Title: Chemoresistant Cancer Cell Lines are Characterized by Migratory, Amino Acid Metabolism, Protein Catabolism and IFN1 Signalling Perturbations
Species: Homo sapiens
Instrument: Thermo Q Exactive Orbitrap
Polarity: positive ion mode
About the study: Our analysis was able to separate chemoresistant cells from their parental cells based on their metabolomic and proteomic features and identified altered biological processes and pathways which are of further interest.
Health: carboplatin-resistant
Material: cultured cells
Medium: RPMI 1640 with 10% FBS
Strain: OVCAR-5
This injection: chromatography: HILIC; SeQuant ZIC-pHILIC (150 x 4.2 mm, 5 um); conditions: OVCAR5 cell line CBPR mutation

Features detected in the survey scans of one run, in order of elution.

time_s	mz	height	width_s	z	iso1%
956	675.340	1.0e6	26	-	-
956	1032.767	9.8e5	20	-	-
956	1095.247	8.2e5	16	-	-
956	169.980	6.0e5	40	-	-
956	168.931	5.9e5	13	-	-
957	530.828	2.6e6	30	-	-
957	643.838	1.8e6	24	-	-
957	601.848	1.5e6	12	-	-
957	843.305	1.5e6	12	-	-
957	276.915	1.4e6	8	-	-
957	169.950	1.4e6	41	-	-
957	874.305	9.4e5	14	-	-
957	927.287	8.6e5	24	-	-
957	314.903	8.3e5	41	-	-
957	832.314	7.7e5	27	-	-
957	804.757	7.5e5	34	-	-
957	86.537	6.9e5	20	-	-
957	833.784	6.1e5	10	-	-
957	696.537	6.0e5	14	-	-
957	425.869	5.6e5	11	-	-
957	95.868	5.5e5	23	-	-
958	915.794	2.3e6	28	1	30
958	128.967	1.8e6	17	-	-
958	717.331	1.1e6	14	-	-
958	128.991	1.1e6	30	-	-
958	1083.757	1.0e6	29	-	-
958	1125.748	9.9e5	25	-	-
958	214.015	9.8e5	22	-	-
958	565.890	6.5e5	34	-	-
959	760.793	1.9e6	29	-	-
959	937.776	1.8e6	20	-	-
959	863.815	1.3e6	24	-	-
959	655.833	1.0e6	28	-	-
959	1000.279	5.7e5	7	-	-
959	854.296	5.4e5	11	-	-
960	1053.762	1.5e6	20	1	38
960	88.979	8.1e5	12	-	-
960	1209.730	7.7e5	18	-	-
960	696.855	7.6e5	23	-	-
960	874.807	7.5e5	7	-	-
